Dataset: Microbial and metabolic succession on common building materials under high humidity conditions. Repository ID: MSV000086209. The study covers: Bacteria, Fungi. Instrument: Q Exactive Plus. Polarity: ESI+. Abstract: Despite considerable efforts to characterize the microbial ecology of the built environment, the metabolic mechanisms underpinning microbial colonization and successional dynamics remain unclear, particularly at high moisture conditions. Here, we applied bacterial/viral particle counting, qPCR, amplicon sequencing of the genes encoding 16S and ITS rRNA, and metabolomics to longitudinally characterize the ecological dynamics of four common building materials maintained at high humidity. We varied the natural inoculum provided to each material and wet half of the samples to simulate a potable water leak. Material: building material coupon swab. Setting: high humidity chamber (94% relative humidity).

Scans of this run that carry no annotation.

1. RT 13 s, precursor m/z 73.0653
53.417, 5; 55.055, 34; 56.050, 24; 57.078, 4; 59.219, 4; 66.378, 5; 73.065, 100

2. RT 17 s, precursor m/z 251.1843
59.050, 22; 98.984, 11; 120.057, 10; 149.023, 100

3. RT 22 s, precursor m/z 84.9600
56.965, 100; 67.017, 14; 67.055, 14; 84.960, 51

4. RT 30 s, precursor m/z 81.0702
55.009, 4; 78.093, 5; 79.055, 71; 81.070, 100

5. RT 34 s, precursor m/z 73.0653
55.055, 19; 55.344, 8; 56.050, 19; 62.642, 10; 65.078, 11; 73.065, 100

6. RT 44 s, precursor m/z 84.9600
56.965, 100; 67.017, 14; 67.055, 14; 84.960, 63

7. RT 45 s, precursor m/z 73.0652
55.055, 35; 56.050, 23; 62.372, 8; 65.691, 8; 73.065, 100

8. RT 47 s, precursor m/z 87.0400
56.965, 100; 59.049, 19; 60.045, 5; 70.066, 45

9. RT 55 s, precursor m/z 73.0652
55.055, 30; 73.065, 100

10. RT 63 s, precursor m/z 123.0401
56.965, 18; 68.983, 29; 70.013, 18; 79.018, 44; 82.014, 4; 86.993, 100; 87.994, 9; 88.023, 16; 100.024, 5; 105.003, 67; 106.004, 7

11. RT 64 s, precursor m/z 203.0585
56.966, 11; 84.960, 71; 85.014, 9; 98.976, 24; 99.969, 10; 100.991, 7; 103.024, 14; 115.006, 5; 116.986, 14; 117.979, 12; 125.986, 6; 129.039, 14; 131.055, 9; 133.017, 12; 133.049, 5; 143.959, 7; 143.996, 7; 145.017, 20; 147.050, 10; 157.049, 6; 161.012, 28; 161.970, 5; 163.027, 19; 167.107, 6; 175.045, 9; 175.081, 100; 176.083, 9; 179.023, 11; 185.029, 8; 193.075, 4; 193.091, 11

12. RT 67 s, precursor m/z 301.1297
84.960, 100; 102.970, 9; 188.956, 6; 197.892, 11; 198.889, 53; 214.884, 7; 214.918, 12; 215.902, 20; 216.900, 74; 216.951, 6; 218.910, 12; 232.894, 10; 232.927, 17; 233.107, 7; 234.910, 17; 236.921, 9; 242.878, 20; 259.893, 10; 260.890, 45; 278.901, 7

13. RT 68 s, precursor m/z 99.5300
56.965, 100; 70.013, 14; 79.018, 42; 82.014, 8; 88.023, 20

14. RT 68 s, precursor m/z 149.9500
68.983, 46; 73.065, 10; 82.014, 51; 84.960, 27; 86.993, 48; 100.024, 35; 105.003, 17; 105.963, 17; 110.009, 100; 113.964, 7; 114.988, 26; 128.019, 95; 131.019, 8; 132.998, 48; 146.030, 4

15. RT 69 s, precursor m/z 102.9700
56.965, 22; 60.081, 5; 84.960, 100

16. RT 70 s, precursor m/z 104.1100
56.965, 4; 58.066, 1; 60.081, 15; 68.983, 20; 84.016, 1; 84.960, 2; 85.964, 1; 86.993, 28; 104.107, 100

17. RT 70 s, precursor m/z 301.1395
84.960, 100; 88.953, 6; 102.971, 6; 186.922, 5; 197.892, 16; 198.889, 63; 214.885, 10; 214.917, 20; 215.902, 20; 216.900, 88; 216.951, 5; 218.909, 10; 232.894, 8; 232.927, 17; 233.106, 4; 233.915, 4; 234.910, 19; 236.920, 10; 241.883, 6; 242.879, 27; 250.938, 4; 259.892, 11; 260.889, 47; 278.899, 9; 301.139, 15

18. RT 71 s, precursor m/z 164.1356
56.965, 7; 72.938, 8; 82.014, 16; 82.929, 4; 84.944, 13; 84.960, 100; 86.956, 21; 86.964, 14; 86.993, 7; 87.956, 4; 90.948, 14; 100.024, 20; 100.939, 12; 100.991, 14; 102.970, 7; 105.003, 4; 117.945, 7; 118.943, 13; 119.001, 10; 119.975, 5; 123.954, 12; 128.933, 26; 142.034, 5; 146.996, 42; 147.013, 6; 147.032, 5; 147.050, 10

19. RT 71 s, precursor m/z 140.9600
56.965, 5; 82.014, 100; 82.929, 4; 83.015, 6; 84.960, 11; 86.956, 11; 86.964, 6; 100.024, 85; 101.025, 5; 113.964, 15; 118.035, 7; 123.955, 7

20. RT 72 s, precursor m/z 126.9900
56.965, 8; 68.983, 55; 81.070, 4; 82.014, 100; 84.015, 5; 84.960, 18; 86.993, 83; 91.023, 5; 100.024, 86; 105.003, 36; 105.038, 5; 109.101, 5; 110.009, 70; 118.035, 9

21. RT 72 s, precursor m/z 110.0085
56.965, 100; 70.013, 13; 79.018, 57; 88.024, 40

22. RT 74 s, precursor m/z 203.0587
56.965, 12; 84.960, 89; 85.014, 11; 98.975, 23; 99.969, 6; 100.991, 5; 103.024, 13; 116.986, 14; 117.980, 15; 129.039, 6; 133.017, 5; 133.050, 5; 143.997, 6; 145.016, 27; 147.050, 5; 157.017, 6; 157.050, 6; 161.012, 26; 163.027, 33; 175.045, 6; 175.081, 100; 179.021, 4; 185.012, 5; 185.028, 10; 193.092, 10

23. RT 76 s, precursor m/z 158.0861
55.946, 10; 56.965, 9; 71.941, 8; 78.997, 9; 90.977, 7; 95.086, 4; 96.972, 23; 98.975, 31; 99.935, 13; 102.091, 5; 106.992, 26; 111.968, 33; 112.967, 100; 113.963, 5; 116.986, 17; 117.945, 23; 121.958, 5; 125.002, 7; 130.977, 6; 134.996, 5; 135.956, 5; 140.961, 27; 158.084, 12

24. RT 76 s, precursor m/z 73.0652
56.965, 100; 73.065, 11

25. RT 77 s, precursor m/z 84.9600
56.965, 100; 84.960, 34

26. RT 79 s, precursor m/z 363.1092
61.050, 5; 90.977, 10; 97.036, 6; 99.876, 6; 115.137, 6; 136.917, 7; 153.062, 6; 186.922, 16; 214.917, 100; 216.951, 7; 232.927, 72; 234.960, 10; 291.678, 12; 299.063, 9; 352.972, 8

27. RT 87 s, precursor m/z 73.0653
55.055, 40; 56.050, 17; 56.965, 86; 63.975, 6; 73.065, 100

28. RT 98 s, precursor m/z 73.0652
55.055, 20; 65.225, 8; 65.376, 8; 73.065, 100

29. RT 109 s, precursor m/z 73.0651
55.055, 27; 61.714, 21; 73.065, 100

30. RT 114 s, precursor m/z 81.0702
53.039, 7; 56.965, 14; 67.958, 6; 79.055, 89; 81.070, 100

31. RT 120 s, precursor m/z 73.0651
53.003, 6; 53.686, 5; 55.055, 34; 56.050, 14; 56.951, 5; 57.034, 7; 58.380, 6; 58.829, 6; 59.958, 6; 65.623, 6; 70.060, 6; 73.065, 100

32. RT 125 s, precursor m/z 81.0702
56.965, 10; 79.055, 54; 81.070, 100

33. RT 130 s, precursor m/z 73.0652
55.055, 42; 56.050, 14; 56.965, 8; 63.772, 8; 67.233, 8; 73.065, 100

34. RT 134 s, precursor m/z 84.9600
56.965, 100; 57.034, 11; 67.055, 15; 69.074, 7; 84.960, 18

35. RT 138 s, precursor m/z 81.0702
57.967, 5; 79.055, 73; 81.070, 100

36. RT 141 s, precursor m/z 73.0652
53.268, 6; 54.399, 5; 55.055, 38; 56.050, 10; 56.847, 7; 56.965, 10; 60.264, 7; 73.065, 100

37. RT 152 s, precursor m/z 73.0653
55.055, 41; 56.050, 18; 66.560, 7; 73.065, 100

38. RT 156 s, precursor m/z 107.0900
79.055, 82; 89.060, 16; 91.054, 100; 105.070, 51

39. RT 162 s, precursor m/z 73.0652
50.128, 14; 53.421, 22; 55.055, 26; 61.261, 14; 73.065, 100

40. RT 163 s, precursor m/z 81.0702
53.039, 4; 56.965, 5; 63.910, 4; 79.055, 73; 81.070, 100
